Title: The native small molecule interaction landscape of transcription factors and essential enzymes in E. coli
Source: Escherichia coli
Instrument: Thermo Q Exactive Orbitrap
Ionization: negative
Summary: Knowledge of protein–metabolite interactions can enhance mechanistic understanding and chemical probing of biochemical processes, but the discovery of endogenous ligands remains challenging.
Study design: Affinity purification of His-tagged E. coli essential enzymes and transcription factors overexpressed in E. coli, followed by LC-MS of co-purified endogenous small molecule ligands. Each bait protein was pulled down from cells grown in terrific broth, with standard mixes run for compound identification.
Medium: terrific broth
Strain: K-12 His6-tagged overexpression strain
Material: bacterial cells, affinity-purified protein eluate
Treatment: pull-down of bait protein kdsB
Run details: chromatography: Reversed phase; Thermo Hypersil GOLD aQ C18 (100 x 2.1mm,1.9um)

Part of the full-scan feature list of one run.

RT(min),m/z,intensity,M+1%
7.58,375.024,6.4e4,-
7.58,297.279,6.3e4,-
7.60,335.171,8.9e4,-
7.60,451.379,6.7e4,-
7.60,133.065,6.5e4,-
7.60,297.170,4.3e4,-
7.60,181.035,4.0e4,-
7.60,194.988,3.8e4,-
7.60,196.061,3.3e4,-
7.62,341.252,5.1e4,-
7.62,202.071,5.1e4,-
7.62,164.060,5.0e4,-
7.64,423.260,4.7e4,-
7.64,193.086,4.0e4,-
7.66,439.125,6.6e4,-
7.66,154.050,4.6e4,-
7.66,227.055,4.3e4,-
7.66,391.197,3.9e4,-
7.66,445.260,3.7e4,-
7.66,145.013,3.1e4,-
7.68,313.238,8.1e4,-
7.70,341.180,4.9e4,-
7.70,471.261,4.8e4,-
7.70,327.108,3.2e4,-
7.72,509.420,6.0e4,-
7.72,230.945,4.4e4,-
7.78,252.059,1.0e5,-
7.78,253.056,8.5e4,-
7.78,200.173,3.5e4,-
7.78,339.290,3.1e4,-
7.80,174.076,5.4e4,-
7.80,399.238,4.0e4,-
7.82,417.212,3.6e4,-
7.82,144.054,3.6e4,-
7.84,435.260,7.7e4,-
7.84,170.995,3.9e4,-
7.85,305.124,5.6e4,-
7.85,293.124,4.9e4,-
7.85,170.118,4.7e4,-
7.85,551.176,4.6e4,-
7.85,397.186,4.5e4,-
7.85,391.198,4.1e4,-
7.85,169.069,4.1e4,-
7.87,166.039,1.1e5,-
7.87,240.058,8.4e4,-
7.87,241.056,7.2e4,-
7.87,225.024,6.1e4,-
7.87,247.082,5.5e4,-
7.87,317.037,5.4e4,-
7.87,172.060,5.0e4,-
7.87,145.086,3.6e4,-
7.87,383.171,3.6e4,-
7.87,123.080,3.5e4,-
7.90,247.009,7.1e4,-
7.90,196.884,4.7e4,-
7.90,405.213,4.4e4,-
7.90,231.050,4.1e4,-
7.90,177.091,3.8e4,-
7.92,325.311,6.0e4,-
7.92,325.129,5.2e4,-
7.92,311.295,4.7e4,-
7.92,247.118,4.6e4,-
7.92,301.093,4.5e4,-
7.92,363.202,4.3e4,-
7.94,197.117,4.4e4,-
7.94,185.100,4.3e4,-
7.94,119.034,4.3e4,-
7.94,361.186,4.3e4,-
7.94,261.189,3.7e4,-
7.94,150.055,3.7e4,-
7.96,405.250,1.0e5,-
7.96,345.246,6.6e4,-
7.96,244.997,6.0e4,-
7.96,183.138,4.1e4,-
8.00,136.039,4.1e4,-
8.04,389.076,5.9e4,-
8.04,231.123,4.8e4,-
8.04,277.181,3.6e4,-
8.04,283.058,3.6e4,-
8.06,481.426,9.7e4,-
8.06,264.160,4.7e4,-
8.08,405.213,4.4e4,-
8.10,431.228,4.9e4,-
8.10,295.118,3.8e4,-
8.12,130.086,3.4e4,-
8.14,551.467,6.5e4,-
8.14,162.055,4.4e4,-
8.16,191.092,8.4e4,-
8.16,173.117,4.3e4,-
8.18,220.146,7.1e4,-
8.18,232.924,4.8e4,-
8.20,235.170,1.0e5,-
8.20,191.107,7.1e4,-
8.20,271.191,4.7e4,-
8.20,549.346,4.1e4,-
8.20,299.258,3.9e4,-
8.22,257.066,5.2e4,-
8.22,167.033,4.8e4,-
8.22,215.128,4.7e4,-
8.22,391.198,4.2e4,-
8.24,373.045,1.1e5,-
8.24,132.867,5.6e4,-
8.24,145.086,4.8e4,-
8.26,138.055,6.8e4,-
8.26,216.095,4.8e4,-
8.26,107.024,4.4e4,-
8.26,386.263,4.4e4,-
8.27,407.229,4.8e4,-
8.27,232.090,4.0e4,-
8.31,158.045,4.5e4,-
8.33,281.104,9.3e4,-
8.33,252.059,9.2e4,-
8.33,431.228,5.3e4,-
8.35,387.166,7.2e4,-
8.35,373.150,6.5e4,-
8.35,339.290,5.7e4,-
8.35,216.087,5.6e4,-
8.37,523.473,9.2e4,-
8.37,415.197,7.1e4,-
8.37,339.181,6.4e4,-
8.37,341.233,5.8e4,-
8.37,181.086,5.7e4,-
8.37,285.171,5.6e4,-
8.37,673.445,5.2e4,-
8.39,311.223,6.3e4,-
8.41,197.117,6.6e4,-
8.41,413.217,6.3e4,-
8.41,165.055,6.1e4,-
8.41,231.123,5.7e4,-
8.43,325.165,7.7e4,-
8.45,243.159,7.0e4,-
8.45,328.276,7.0e4,-
8.47,355.340,9.4e4,-
8.47,315.181,8.1e4,-
8.49,399.202,6.3e4,-
8.51,359.207,9.1e4,-
8.51,141.091,7.6e4,-
8.53,216.087,8.3e4,-
8.53,373.045,7.5e4,-
8.53,421.244,6.6e4,-
8.53,246.106,6.4e4,-
8.55,303.236,1.0e5,-
8.55,261.134,9.2e4,-
8.55,138.969,7.5e4,-
8.57,527.321,1.0e5,-
8.61,195.102,1.0e5,-
8.61,359.298,1.0e5,-
8.61,283.082,9.9e4,-
8.61,673.443,9.0e4,-
8.61,746.462,8.4e4,-
8.63,265.035,1.0e5,-
8.65,417.286,6.9e4,-
8.67,402.006,8.4e4,-
8.68,477.289,1.1e5,-
8.68,461.257,1.1e5,-
8.68,374.272,9.7e4,-
8.68,341.124,9.4e4,-
8.70,795.570,9.5e4,-
8.72,525.219,1.1e5,-
8.72,339.145,1.0e5,-
8.72,297.170,1.0e5,-
8.72,401.254,9.9e4,-
8.72,127.002,9.4e4,-
8.72,415.233,8.9e4,-
8.72,151.987,8.9e4,-
8.72,244.119,8.2e4,-
8.72,281.103,7.5e4,-
8.74,229.144,1.0e5,-
8.74,355.140,9.3e4,-
8.76,358.277,9.8e4,-
8.78,170.995,1.0e5,-
8.78,315.181,8.6e4,-
8.78,433.299,8.5e4,-
8.80,369.155,9.8e4,-
8.82,227.055,1.0e5,-
8.84,246.106,1.0e5,-
8.84,131.070,8.6e4,-
8.84,281.248,8.1e4,-
8.86,503.226,1.0e5,-
8.86,319.139,9.7e4,-
8.86,169.016,9.0e4,-
8.86,243.051,8.9e4,-
8.86,151.987,8.8e4,-
8.88,247.118,7.9e4,-
8.92,174.076,1.1e5,-
8.92,178.993,1.0e5,-
8.92,299.026,1.0e5,-
8.96,283.191,1.1e5,-
8.96,163.075,1.0e5,-
8.96,201.040,9.4e4,-
8.97,795.570,1.0e5,-
8.97,170.045,9.7e4,-
8.99,172.060,1.1e5,-
8.99,529.268,1.0e5,-
9.01,127.002,8.7e4,-
9.03,509.242,1.1e5,-
9.03,261.134,1.0e5,-
9.03,207.138,1.0e5,-
9.03,502.231,1.0e5,-
9.03,179.074,9.8e4,-
9.03,361.186,9.5e4,-
9.03,528.247,9.3e4,-
9.03,151.075,8.8e4,-
9.07,274.138,9.5e4,-
9.07,123.007,9.3e4,-
9.09,402.006,1.0e5,-
9.11,401.181,1.0e5,-
9.11,136.942,9.1e4,-
9.13,227.055,8.4e4,-
9.13,143.047,8.1e4,-
9.15,247.118,1.0e5,-
9.19,174.076,9.1e4,-
9.19,179.034,8.0e4,-
9.21,158.081,1.0e5,-
9.23,212.056,8.5e4,-
9.24,470.260,1.0e5,-
9.32,154.013,1.1e5,-
9.32,325.129,1.0e5,-
9.32,244.119,9.7e4,-
9.34,268.155,1.1e5,-
9.34,333.155,9.2e4,-
9.36,131.070,1.1e5,-
9.36,385.150,1.1e5,-
9.36,373.150,9.2e4,-
9.36,491.322,8.6e4,-
9.42,156.894,1.0e5,-
9.44,299.026,1.1e5,-
9.44,283.137,1.1e5,-
9.44,369.155,1.0e5,-
9.44,226.108,9.1e4,-
9.44,301.165,9.0e4,-
9.44,415.197,8.8e4,-
9.46,339.290,1.1e5,-
9.48,195.102,1.1e5,-
9.48,339.145,1.0e5,-
9.50,515.298,1.1e5,-
9.50,487.210,1.1e5,-
9.50,163.075,9.8e4,-
9.50,545.280,9.6e4,-
9.51,283.082,1.0e5,-
9.51,325.129,1.0e5,-
9.61,155.001,9.5e4,-
9.61,130.930,9.0e4,-
9.61,169.016,8.1e4,-
9.63,241.217,8.8e4,-
9.63,657.315,7.8e4,-
9.65,152.985,1.0e5,-
9.67,129.091,1.0e5,-
9.69,216.095,1.0e5,-
9.69,282.146,8.8e4,-
9.69,199.133,7.4e4,-
9.71,149.002,1.1e5,-
9.71,415.233,8.4e4,-
9.73,355.139,8.2e4,-
9.73,151.075,7.6e4,-
9.75,230.986,1.1e5,-
9.75,283.191,1.0e5,-
9.77,205.046,1.0e5,-
9.77,227.055,8.5e4,-
9.77,299.026,8.4e4,-
9.86,702.507,1.0e5,-
9.88,405.249,9.8e4,-
9.88,193.061,8.3e4,-
